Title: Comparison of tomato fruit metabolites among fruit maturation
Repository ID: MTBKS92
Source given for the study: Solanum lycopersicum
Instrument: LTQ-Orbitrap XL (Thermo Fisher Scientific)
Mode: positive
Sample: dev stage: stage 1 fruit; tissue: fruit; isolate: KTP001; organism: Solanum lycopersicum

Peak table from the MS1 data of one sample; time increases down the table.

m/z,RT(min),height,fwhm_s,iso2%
199.323,55.37,7.4e4,19,-
577.990,55.37,3.5e4,19,-
327.180,55.43,3.3e4,15,-
578.157,55.46,3.7e4,11,-
540.612,55.56,4.6e4,9,-
504.323,55.62,4.7e4,26,-
327.174,55.65,5.6e4,19,-
235.184,55.68,8.2e4,15,-
487.297,55.68,4.7e4,26,-
235.175,55.71,5.7e4,43,-
235.188,55.71,4.7e4,17,-
199.320,55.74,6.9e4,14,-
327.169,55.74,5.9e4,7,-
577.895,55.74,3.6e4,11,-
578.043,55.74,3.5e4,9,-
327.180,55.77,3.4e4,20,-
199.317,55.84,5.9e4,14,-
578.283,55.84,3.3e4,26,-
242.248,55.87,7.7e4,18,-
578.225,55.87,3.5e4,37,-
336.326,55.90,1.7e5,31,-
790.589,55.90,1.5e5,46,10
327.163,55.90,6.0e4,14,-
235.176,55.98,7.2e4,31,-
327.153,55.98,4.9e4,9,-
578.377,55.98,3.7e4,14,-
199.322,56.01,6.6e4,9,-
729.536,56.01,3.4e4,16,-
747.566,56.04,1.4e5,45,-
368.316,56.07,6.6e4,28,-
641.483,56.07,5.4e4,46,-
327.177,56.07,5.3e4,10,-
578.258,56.07,3.4e4,33,-
685.510,56.10,5.7e4,39,-
327.201,56.13,4.4e4,55,-
199.323,56.18,5.6e4,12,-
577.938,56.18,4.6e4,15,-
540.612,56.21,4.1e4,19,-
578.129,56.21,3.4e4,15,-
578.147,56.21,3.3e4,12,-
403.233,56.24,5.4e4,24,-
122.964,56.24,4.2e4,169,-
578.038,56.24,3.9e4,10,-
578.062,56.24,3.6e4,20,-
577.972,56.24,3.6e4,12,-
553.431,56.30,6.2e4,49,-
327.181,56.33,6.4e4,7,-
597.457,56.35,6.2e4,51,-
509.405,56.44,7.2e4,49,-
283.175,56.47,6.5e4,48,-
578.174,56.47,3.4e4,34,-
199.318,56.53,6.7e4,27,-
465.378,56.56,1.0e5,50,-
370.332,56.56,5.6e4,18,-
422.384,56.56,5.2e4,48,-
263.237,56.59,1.3e5,17,-
239.149,56.59,9.0e4,56,-
245.226,56.59,6.9e4,21,-
235.176,56.59,5.9e4,18,-
466.410,56.59,3.7e4,44,-
422.356,56.62,4.7e4,56,-
248.113,56.65,5.9e4,412,-
578.320,56.65,4.4e4,15,-
578.342,56.65,4.1e4,24,-
578.293,56.65,3.8e4,15,-
199.320,56.68,6.0e4,10,-
578.208,56.71,4.7e4,25,-
578.259,56.71,3.4e4,10,-
421.352,56.75,2.0e5,56,-
199.322,56.75,6.9e4,17,-
327.172,56.75,5.4e4,19,-
235.184,56.78,7.2e4,27,-
394.353,56.81,2.8e5,59,-
235.176,56.81,6.8e4,19,-
578.040,56.81,3.6e4,10,-
578.123,56.84,3.4e4,15,-
195.123,56.87,1.2e5,57,-
333.300,56.91,2.3e5,50,-
151.097,56.91,1.8e5,54,-
327.180,56.91,5.4e4,25,-
350.326,56.94,1.6e5,47,-
378.358,56.94,4.9e4,48,-
577.871,56.94,3.5e4,25,-
534.937,56.97,3.8e4,12,-
107.070,57.00,6.3e4,57,-
289.274,57.00,4.6e4,35,-
199.324,57.07,7.8e4,33,-
327.189,57.10,5.1e4,8,-
540.612,57.20,4.7e4,13,-
327.200,57.20,3.3e4,10,-
327.215,57.38,4.2e4,8,-
577.989,57.38,3.3e4,17,-
327.201,57.42,5.2e4,12,-
231.106,57.42,4.0e4,126,-
717.526,57.51,4.3e4,205,-
235.177,57.54,8.6e4,32,-
199.324,57.57,3.9e4,27,-
280.263,57.61,1.2e5,34,-
235.184,57.61,9.2e4,40,-
716.523,57.64,8.5e4,243,-
263.237,57.64,3.3e4,23,-
268.263,57.67,2.2e5,21,-
199.326,57.67,6.1e4,30,-
235.189,57.67,4.0e4,29,-
327.195,57.70,4.6e4,6,-
327.191,57.73,4.8e4,11,-
577.842,57.89,3.4e4,19,-
199.325,57.96,6.9e4,10,-
327.155,57.96,6.4e4,10,-
577.718,57.96,3.3e4,15,-
327.164,57.99,4.4e4,13,-
577.956,57.99,3.6e4,15,-
534.937,58.05,4.1e4,33,-
199.326,58.12,5.6e4,13,-
378.044,58.12,3.3e4,15,-
199.324,58.15,5.4e4,13,-
327.148,58.18,4.5e4,12,-
577.663,58.18,3.4e4,15,-
327.161,58.28,5.4e4,8,-
327.169,58.31,4.2e4,9,-
235.186,58.43,4.8e4,17,-
327.141,58.43,4.4e4,6,-
327.146,58.53,5.0e4,13,-
577.911,58.53,3.5e4,17,-
312.998,58.56,3.7e4,21,-
805.608,58.60,4.1e4,59,-
463.131,58.63,2.7e5,19,19
371.101,58.63,5.1e4,21,-
480.157,58.63,4.9e4,17,-
167.055,58.63,3.5e4,21,-
199.320,58.63,3.3e4,19,-
445.120,58.66,1.0e5,19,25
327.179,58.66,4.9e4,23,-
297.082,58.66,3.5e4,19,-
223.064,58.69,3.5e4,19,-
235.177,58.72,7.5e4,55,-
256.263,58.76,3.6e4,25,-
760.578,58.79,2.3e5,56,-
327.190,58.79,5.3e4,11,-
192.066,58.79,3.4e4,46,-
577.788,58.79,3.3e4,25,-
235.184,58.82,9.7e4,25,-
199.325,58.85,7.1e4,25,-
307.991,58.85,3.6e4,19,-
235.176,58.88,6.0e4,21,-
311.294,58.91,3.4e4,32,-
266.123,59.07,3.4e4,15,-
257.138,59.10,3.4e4,47,-
804.604,59.13,8.6e4,57,-
578.183,59.13,4.0e4,9,-
199.326,59.22,7.0e4,41,-
718.558,59.22,4.6e4,48,-
523.420,59.38,5.6e4,54,-
578.001,59.41,3.7e4,22,-
717.555,59.44,1.7e5,51,-
199.327,59.44,6.7e4,14,-
283.175,59.44,5.8e4,60,-
235.176,59.46,6.3e4,8,-
327.201,59.46,4.1e4,64,-
655.499,59.46,3.9e4,54,-
577.775,59.49,4.9e4,15,-
327.127,59.49,4.9e4,12,-
374.303,59.52,4.0e4,13,-
578.015,59.54,4.6e4,10,-
577.966,59.54,4.1e4,15,-
577.987,59.54,4.0e4,19,-
577.909,59.54,3.9e4,17,-
190.049,59.54,3.6e4,43,-
199.321,59.54,3.5e4,13,-
497.424,59.60,2.2e5,60,-
327.133,59.60,4.3e4,10,-
611.473,59.63,4.3e4,57,-
567.447,59.65,4.6e4,56,-
327.156,59.71,3.4e4,17,-
239.149,59.74,8.2e4,68,-
327.162,59.74,4.8e4,11,-
453.398,59.77,1.6e5,65,-
818.413,59.77,4.5e4,7,-
235.187,59.77,3.4e4,11,-
195.123,59.83,1.1e5,63,-
327.151,59.86,4.9e4,11,-
577.957,59.86,4.5e4,16,-
327.146,60.04,4.7e4,25,-
479.394,60.10,8.9e4,55,-
199.324,60.19,5.8e4,17,-
577.776,60.19,3.7e4,30,-
327.163,60.19,3.6e4,11,-
577.730,60.19,3.4e4,18,-
435.368,60.22,1.6e5,63,-
235.175,60.22,7.7e4,18,-
113.060,60.22,4.8e4,654,-
378.044,60.22,3.3e4,51,-
199.326,60.25,6.7e4,23,-
409.372,60.38,6.6e4,65,-
577.860,60.38,3.8e4,23,-
577.942,60.38,3.4e4,8,-
392.345,60.41,8.7e4,59,-
436.400,60.47,3.9e4,56,-
408.368,60.51,2.8e5,65,-
347.316,60.51,1.5e5,65,-
199.327,60.54,5.6e4,17,-
392.373,60.54,4.3e4,21,-
151.097,60.57,1.8e5,69,-
364.342,60.57,1.4e5,60,-
235.175,60.57,6.1e4,14,-
327.152,60.60,6.1e4,40,-
577.953,60.63,3.7e4,8,-
303.289,60.70,3.7e4,53,-
540.612,60.76,4.8e4,10,-
577.978,60.89,3.6e4,21,-
107.070,60.92,5.8e4,65,-
577.761,60.92,3.5e4,16,-
235.177,60.97,1.1e5,19,-
235.184,60.97,9.2e4,18,-
199.328,61.00,6.0e4,35,-
578.031,61.00,3.8e4,14,-
577.916,61.03,4.4e4,15,-
577.925,61.05,4.2e4,25,-
199.332,61.08,6.6e4,8,-
577.940,61.08,4.9e4,11,-
390.313,61.08,4.7e4,31,-
577.878,61.08,4.7e4,17,-
563.551,61.11,6.0e4,14,-
190.063,61.11,4.0e4,43,-
190.047,61.11,3.7e4,40,-
190.052,61.11,3.6e4,43,-
190.074,61.11,3.5e4,41,-
282.284,61.13,1.2e5,14,-
282.273,61.13,9.1e4,16,-
199.325,61.13,7.4e4,13,-
282.268,61.13,6.0e4,11,-
282.289,61.13,5.9e4,9,-
109.101,61.13,4.6e4,43,-
235.189,61.13,3.5e4,27,-
163.148,61.13,3.4e4,19,-
190.070,61.13,3.3e4,45,-
247.242,61.16,2.6e5,21,-
212.092,61.16,8.9e4,1696,-
327.155,61.16,5.9e4,13,-
352.321,61.16,5.8e4,40,-
190.045,61.16,3.7e4,23,-
190.055,61.16,3.6e4,41,-
135.117,61.19,4.2e4,19,-
282.265,61.19,3.7e4,19,-
190.067,61.21,4.1e4,41,-
577.712,61.21,3.7e4,19,-
577.842,61.21,3.4e4,11,-
121.101,61.24,4.8e4,33,-
190.059,61.24,4.4e4,43,-
577.599,61.24,4.1e4,9,-
382.204,61.24,3.6e4,21,-
327.136,61.32,4.8e4,15,-
781.557,61.37,4.1e4,132,-
327.143,61.40,4.5e4,27,-
577.620,61.40,3.8e4,15,-
235.172,61.40,3.3e4,7,-
327.153,61.55,5.3e4,13,-
235.175,61.61,7.3e4,38,-
199.328,61.61,7.1e4,46,-
577.797,61.64,3.3e4,13,-
780.554,61.68,9.1e4,139,-
577.723,61.74,3.3e4,42,-
347.316,61.81,9.2e4,38,-
577.833,61.81,3.7e4,38,-
327.135,61.84,5.3e4,17,-
372.347,61.84,5.1e4,25,-
577.637,61.93,3.4e4,19,-
270.279,61.96,9.2e4,24,-
199.326,61.96,6.7e4,19,-
577.619,61.96,3.4e4,11,-
327.141,62.00,5.9e4,13,-
577.690,62.03,4.3e4,15,-
327.161,62.09,3.7e4,7,-
327.143,62.18,5.7e4,22,-
466.374,62.18,3.7e4,41,-
577.943,62.24,3.3e4,57,-
265.253,62.27,3.9e4,20,-
235.185,62.33,8.8e4,41,-
235.188,62.46,3.8e4,7,-
199.325,62.52,5.2e4,11,-
577.873,62.58,3.7e4,12,-
327.161,62.71,4.6e4,21,-
578.069,62.78,3.7e4,21,-
578.096,62.78,3.3e4,25,-
235.185,62.84,6.6e4,19,-
578.050,62.84,3.4e4,21,-
327.157,62.91,4.5e4,23,-
327.151,62.94,4.8e4,12,-
578.147,62.94,3.6e4,14,-
336.326,63.00,7.5e4,17,-
327.144,63.00,5.8e4,15,-
199.318,63.00,5.8e4,14,-
111.020,63.00,3.9e4,23,-
354.337,63.03,2.1e5,19,-
199.320,63.10,5.8e4,19,-
301.164,63.10,3.5e4,44,-
378.044,63.16,3.6e4,77,-
327.170,63.20,4.8e4,10,-
577.709,63.23,3.5e4,8,-
235.186,63.26,6.1e4,8,-
534.937,63.29,4.0e4,29,-
540.612,63.29,3.9e4,21,-
235.177,63.36,1.1e5,19,-
327.181,63.45,5.0e4,10,-
327.195,63.52,5.0e4,10,-
199.316,63.55,7.8e4,39,-
577.953,63.55,4.4e4,14,-
577.904,63.55,4.4e4,19,-
578.029,63.55,4.4e4,10,-
235.184,63.58,9.9e4,85,-
327.201,63.58,5.1e4,10,-
578.070,63.68,3.7e4,16,-
327.187,63.71,5.2e4,6,-
327.173,63.78,3.5e4,14,-
577.870,63.84,3.5e4,12,-
327.148,63.94,4.0e4,12,-
577.850,63.94,3.3e4,14,-
199.315,63.97,5.7e4,8,-
327.155,64.04,4.3e4,23,-
199.316,64.10,6.3e4,12,-
199.317,64.20,6.4e4,21,-
235.186,64.26,6.3e4,31,-
199.314,64.29,7.2e4,10,-
235.176,64.36,6.9e4,29,-
282.222,64.36,3.4e4,85,-
327.143,64.45,4.4e4,25,-
327.155,64.62,5.1e4,17,-
199.312,64.62,4.3e4,19,-
235.188,64.65,3.5e4,52,-
199.314,64.78,6.4e4,27,-
578.077,64.91,3.5e4,25,-
578.012,65.04,4.3e4,39,-
327.180,65.07,3.3e4,27,-
327.159,65.10,4.0e4,12,-
378.043,65.10,3.4e4,39,-
577.957,65.16,5.1e4,10,-
199.317,65.16,4.9e4,14,-
577.854,65.26,3.3e4,16,-
554.176,65.33,9.2e4,19,-
199.314,65.33,6.0e4,8,-
130.050,65.36,2.9e5,473,-
578.039,65.36,5.2e4,10,-
578.023,65.36,3.5e4,62,-
371.101,65.39,1.4e5,19,14
537.149,65.42,3.8e4,17,-
534.937,65.49,3.8e4,14,-
540.947,65.52,4.7e4,27,-
327.138,65.58,3.9e4,14,-
235.176,65.65,6.3e4,35,-
577.976,65.65,3.5e4,17,-
578.231,65.68,4.0e4,14,-
578.176,65.68,3.8e4,17,-
327.144,65.71,5.4e4,23,-
577.904,65.71,4.8e4,33,-
179.107,65.88,4.0e4,70,-
199.313,65.91,5.0e4,19,-
327.156,65.94,4.7e4,23,-
327.146,66.10,5.1e4,12,-
578.093,66.10,4.7e4,12,-
253.143,66.10,3.5e4,12,-
577.973,66.13,3.4e4,16,-
235.177,66.17,9.0e4,18,-
327.158,66.20,4.3e4,16,-
378.044,66.23,3.3e4,54,-
534.937,66.33,4.5e4,19,-
327.141,66.36,4.9e4,8,-
327.150,66.55,6.3e4,19,-
577.948,66.59,3.8e4,10,-
327.180,66.62,3.7e4,15,-
577.782,66.62,3.5e4,10,-
577.728,66.62,3.3e4,15,-
235.170,66.68,3.3e4,25,-
327.158,66.71,4.1e4,13,-
578.017,66.75,4.8e4,11,-
235.184,66.81,8.6e4,17,-
327.163,66.81,4.3e4,15,-
540.947,66.81,4.0e4,15,-
235.175,66.87,7.5e4,38,-
228.196,66.97,3.5e4,27,-
199.303,67.03,6.6e4,16,-
327.154,67.07,4.6e4,21,-
577.924,67.13,4.6e4,16,-
199.301,67.16,5.5e4,16,-
327.166,67.29,4.2e4,33,-
540.612,67.36,6.4e4,39,-
199.296,67.36,4.2e4,8,-
577.904,67.39,4.2e4,37,-
338.342,67.55,5.6e4,37,-
235.174,67.55,4.8e4,23,-
384.347,67.58,5.2e4,39,-
535.271,67.65,4.1e4,21,-
310.310,67.78,8.7e4,23,-
199.301,67.94,5.3e4,18,-
327.141,68.01,4.2e4,19,-
327.133,68.04,6.7e4,10,-
577.995,68.04,3.4e4,16,-
238.071,68.07,1.0e5,2009,-
199.303,68.07,5.5e4,45,-
235.174,68.14,6.1e4,17,-
235.176,68.20,6.6e4,51,-
